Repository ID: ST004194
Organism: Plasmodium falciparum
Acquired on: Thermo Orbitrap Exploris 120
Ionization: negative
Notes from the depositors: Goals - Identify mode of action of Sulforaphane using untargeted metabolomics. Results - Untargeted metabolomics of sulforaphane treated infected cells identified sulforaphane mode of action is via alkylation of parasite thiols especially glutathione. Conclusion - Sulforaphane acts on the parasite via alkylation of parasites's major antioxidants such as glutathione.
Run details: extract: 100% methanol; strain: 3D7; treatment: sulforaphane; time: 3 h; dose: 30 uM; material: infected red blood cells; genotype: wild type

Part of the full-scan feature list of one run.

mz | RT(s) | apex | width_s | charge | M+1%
185.106 | 1084 | 1.0e5 | 11 | - | -
255.197 | 1084 | 9.5e4 | 11 | - | -
113.024 | 1084 | 9.1e4 | 43 | - | -
775.474 | 1085 | 5.5e5 | 27 | 1 | 45
269.212 | 1085 | 4.8e5 | 19 | - | -
230.155 | 1085 | 4.3e5 | 12 | 1 | 21
227.193 | 1085 | 2.8e5 | 9 | - | -
236.129 | 1085 | 2.0e5 | 26 | - | -
253.144 | 1085 | 1.6e5 | 16 | - | -
313.238 | 1085 | 1.4e5 | 13 | - | -
74.025 | 1085 | 1.2e5 | 6 | - | -
189.132 | 1086 | 7.4e5 | 31 | - | -
361.260 | 1086 | 2.6e5 | 19 | - | -
196.984 | 1086 | 2.5e5 | 16 | - | -
451.831 | 1086 | 1.7e5 | 4 | - | -
673.482 | 1086 | 1.6e5 | 12 | - | -
790.552 | 1086 | 1.4e5 | 29 | - | -
701.513 | 1086 | 1.4e5 | 21 | - | -
283.228 | 1086 | 1.3e5 | 13 | - | -
222.158 | 1086 | 1.3e5 | 25 | - | -
270.208 | 1086 | 1.3e5 | 10 | - | -
298.247 | 1086 | 1.2e5 | 19 | - | -
285.182 | 1086 | 1.1e5 | 5 | - | -
250.145 | 1087 | 7.1e5 | 16 | 1 | 20
381.203 | 1087 | 5.9e5 | 20 | - | -
761.511 | 1087 | 4.2e5 | 25 | 1 | 53
632.173 | 1087 | 3.3e5 | 16 | - | -
111.000 | 1087 | 3.2e5 | 30 | - | -
255.224 | 1087 | 2.5e5 | 16 | - | -
307.195 | 1087 | 2.5e5 | 14 | - | -
760.561 | 1087 | 2.0e5 | 18 | - | -
584.399 | 1087 | 1.9e5 | 16 | - | -
289.184 | 1087 | 1.6e5 | 10 | - | -
321.220 | 1087 | 1.5e5 | 4 | - | -
709.371 | 1087 | 1.4e5 | 11 | - | -
357.280 | 1087 | 1.4e5 | 13 | - | -
82.839 | 1087 | 8.2e4 | 13 | - | -
263.129 | 1088 | 7.8e5 | 12 | - | -
353.200 | 1088 | 7.7e5 | 11 | - | -
677.444 | 1088 | 7.5e5 | 11 | 1 | 36
718.488 | 1088 | 7.4e5 | 22 | - | -
746.539 | 1088 | 6.3e5 | 15 | - | -
367.224 | 1088 | 5.0e5 | 19 | - | -
213.186 | 1088 | 4.7e5 | 13 | - | -
138.020 | 1088 | 4.6e5 | 15 | - | -
729.564 | 1088 | 3.9e5 | 9 | - | -
253.217 | 1088 | 3.2e5 | 15 | - | -
532.387 | 1088 | 2.8e5 | 16 | - | -
695.508 | 1088 | 2.5e5 | 8 | - | -
248.080 | 1088 | 2.4e5 | 10 | - | -
291.164 | 1088 | 2.3e5 | 9 | - | -
233.155 | 1088 | 2.1e5 | 26 | - | -
90.010 | 1088 | 2.0e5 | 37 | - | -
325.184 | 1088 | 2.0e5 | 19 | - | -
276.197 | 1088 | 1.9e5 | 20 | - | -
505.359 | 1088 | 1.8e5 | 5 | - | -
714.509 | 1088 | 1.7e5 | 11 | - | -
106.189 | 1088 | 1.6e5 | 13 | - | -
81.281 | 1088 | 1.6e5 | 9 | - | -
943.652 | 1088 | 1.5e5 | 11 | - | -
280.236 | 1088 | 1.4e5 | 24 | - | -
257.212 | 1088 | 1.3e5 | 7 | - | -
287.169 | 1088 | 1.1e5 | 6 | - | -
921.676 | 1088 | 1.1e5 | 7 | - | -
125.900 | 1089 | 5.2e5 | 24 | - | -
691.458 | 1089 | 5.1e5 | 16 | 1 | 54
227.209 | 1089 | 4.0e5 | 13 | - | -
227.208 | 1089 | 3.6e5 | 15 | - | -
291.209 | 1089 | 3.2e5 | 7 | - | -
555.376 | 1089 | 3.0e5 | 8 | - | -
397.227 | 1089 | 2.9e5 | 10 | - | -
570.383 | 1089 | 2.8e5 | 11 | - | -
255.241 | 1089 | 2.4e5 | 9 | - | -
729.555 | 1089 | 2.2e5 | 12 | - | -
388.286 | 1089 | 2.2e5 | 19 | - | -
243.197 | 1089 | 1.8e5 | 10 | - | -
729.467 | 1089 | 1.5e5 | 8 | - | -
441.253 | 1089 | 1.4e5 | 12 | - | -
207.150 | 1089 | 1.3e5 | 26 | - | -
545.399 | 1089 | 1.1e5 | 17 | - | -
297.243 | 1089 | 5.9e5 | 12 | - | -
339.184 | 1089 | 4.7e5 | 9 | - | -
569.392 | 1089 | 3.9e5 | 10 | - | -
488.272 | 1089 | 2.6e5 | 12 | - | -
482.329 | 1089 | 2.6e5 | 16 | - | -
321.211 | 1089 | 2.3e5 | 8 | - | -
805.537 | 1089 | 2.1e5 | 20 | - | -
369.251 | 1089 | 1.7e5 | 15 | - | -
502.288 | 1089 | 1.7e5 | 19 | - | -
239.067 | 1089 | 1.4e5 | 14 | - | -
102.056 | 1089 | 1.4e5 | 26 | - | -
269.249 | 1090 | 5.5e5 | 19 | 1 | 24
299.259 | 1090 | 5.0e5 | 12 | - | -
277.176 | 1090 | 4.5e5 | 11 | - | -
311.169 | 1090 | 4.3e5 | 19 | - | -
496.307 | 1090 | 3.6e5 | 14 | 1 | 43
266.151 | 1090 | 3.1e5 | 10 | - | -
307.222 | 1090 | 2.8e5 | 12 | - | -
583.407 | 1090 | 2.7e5 | 12 | - | -
297.153 | 1090 | 2.4e5 | 18 | - | -
659.396 | 1090 | 2.1e5 | 11 | - | -
263.169 | 1090 | 1.8e5 | 11 | - | -
292.198 | 1090 | 1.6e5 | 8 | - | -
719.491 | 1090 | 1.6e5 | 26 | - | -
75.501 | 1090 | 1.0e5 | 15 | - | -
673.410 | 1090 | 1.0e5 | 13 | - | -
82.727 | 1091 | 6.3e5 | 18 | - | -
135.945 | 1091 | 6.2e5 | 11 | - | -
965.666 | 1091 | 5.0e5 | 15 | 1 | 54
79.957 | 1091 | 4.9e5 | 11 | - | -
494.335 | 1091 | 3.1e5 | 12 | - | -
844.559 | 1091 | 3.1e5 | 22 | - | -
705.474 | 1091 | 2.8e5 | 13 | - | -
888.585 | 1091 | 2.6e5 | 24 | - | -
421.226 | 1091 | 2.6e5 | 33 | - | -
720.503 | 1091 | 2.5e5 | 3 | - | -
367.216 | 1091 | 2.5e5 | 13 | - | -
420.227 | 1091 | 2.2e5 | 10 | - | -
299.202 | 1091 | 2.1e5 | 12 | - | -
215.838 | 1091 | 2.1e5 | 12 | - | -
373.275 | 1091 | 2.0e5 | 21 | - | -
481.332 | 1091 | 2.0e5 | 13 | - | -
307.142 | 1091 | 1.9e5 | 7 | - | -
319.195 | 1091 | 1.9e5 | 11 | - | -
810.529 | 1091 | 1.8e5 | 18 | - | -
285.243 | 1091 | 1.5e5 | 11 | - | -
248.973 | 1091 | 1.4e5 | 10 | - | -
597.423 | 1091 | 1.4e5 | 7 | - | -
737.519 | 1091 | 1.3e5 | 5 | - | -
241.156 | 1091 | 1.1e5 | 13 | - | -
82.839 | 1091 | 1.0e5 | 9 | - | -
75.390 | 1092 | 7.4e5 | 16 | - | -
512.345 | 1092 | 6.9e5 | 16 | - | -
84.173 | 1092 | 6.2e5 | 23 | - | -
82.279 | 1092 | 5.1e5 | 16 | - | -
738.514 | 1092 | 4.6e5 | 16 | - | -
903.666 | 1092 | 3.4e5 | 18 | 1 | 69
786.530 | 1092 | 3.0e5 | 28 | - | -
625.419 | 1092 | 3.0e5 | 16 | - | -
137.941 | 1092 | 2.6e5 | 12 | - | -
257.035 | 1092 | 2.5e5 | 12 | - | -
329.288 | 1092 | 2.5e5 | 11 | - | -
84.285 | 1092 | 2.4e5 | 19 | - | -
997.736 | 1092 | 2.2e5 | 18 | - | -
226.158 | 1092 | 2.1e5 | 17 | - | -
763.506 | 1092 | 2.0e5 | 25 | - | -
511.350 | 1092 | 1.7e5 | 10 | - | -
747.541 | 1092 | 1.5e5 | 19 | - | -
499.204 | 1092 | 1.4e5 | 17 | - | -
439.329 | 1092 | 1.3e5 | 13 | - | -
107.746 | 1092 | 9.6e4 | 14 | - | -
115.933 | 1092 | 8.9e4 | 19 | - | -
382.206 | 1093 | 2.1e5 | 16 | - | -
235.170 | 1093 | 1.2e5 | 6 | - | -
206.155 | 1093 | 9.0e4 | 5 | - | -
618.391 | 1094 | 4.9e5 | 9 | 1 | 38
451.310 | 1094 | 4.1e5 | 6 | - | -
213.161 | 1094 | 3.0e5 | 19 | - | -
760.553 | 1094 | 2.5e5 | 12 | - | -
368.227 | 1094 | 1.7e5 | 14 | - | -
845.562 | 1094 | 1.7e5 | 9 | - | -
451.356 | 1094 | 1.6e5 | 7 | - | -
967.672 | 1094 | 1.2e5 | 6 | - | -
74.991 | 1094 | 1.2e5 | 5 | - | -
93.020 | 1094 | 1.1e5 | 7 | - | -
680.507 | 1095 | 6.1e5 | 18 | - | -
687.422 | 1095 | 1.3e5 | 4 | - | -
127.897 | 1096 | 2.9e5 | 17 | - | -
889.588 | 1097 | 1.4e5 | 13 | - | -
750.544 | 1097 | 1.1e5 | 9 | - | -
467.324 | 1097 | 1.1e5 | 5 | - | -
717.527 | 1098 | 5.8e5 | 27 | 1 | 29
742.539 | 1098 | 5.7e5 | 22 | - | -
279.191 | 1098 | 1.9e5 | 5 | - | -
818.556 | 1098 | 1.4e5 | 23 | - | -
593.355 | 1098 | 1.2e5 | 6 | - | -
387.729 | 1098 | 9.9e4 | 12 | - | -
293.805 | 1098 | 7.7e4 | 12 | - | -
737.494 | 1098 | 7.7e4 | 74 | - | -
125.900 | 1099 | 5.8e5 | 22 | - | -
219.864 | 1099 | 2.7e5 | 16 | - | -
114.933 | 1099 | 1.1e5 | 12 | - | -
224.878 | 1099 | 9.0e4 | 8 | - | -
761.480 | 1099 | 8.6e4 | 7 | - | -
197.093 | 1099 | 8.2e4 | 8 | - | -
533.389 | 1099 | 7.4e4 | 10 | - | -
221.800 | 1100 | 5.1e5 | 27 | - | -
225.796 | 1100 | 3.5e5 | 22 | - | -
312.731 | 1100 | 3.0e5 | 20 | - | -
381.734 | 1100 | 2.4e5 | 14 | - | -
221.862 | 1100 | 2.4e5 | 14 | - | -
401.663 | 1100 | 1.2e5 | 16 | - | -
396.694 | 1100 | 1.0e5 | 16 | - | -
405.659 | 1100 | 8.9e4 | 6 | - | -
725.996 | 1100 | 8.7e4 | 5 | 2 | 80
199.134 | 1100 | 8.0e4 | 6 | - | -
125.899 | 1100 | 3.3e5 | 27 | - | -
115.940 | 1100 | 2.6e5 | 26 | - | -
699.479 | 1100 | 1.7e5 | 10 | - | -
403.662 | 1100 | 1.1e5 | 16 | - | -
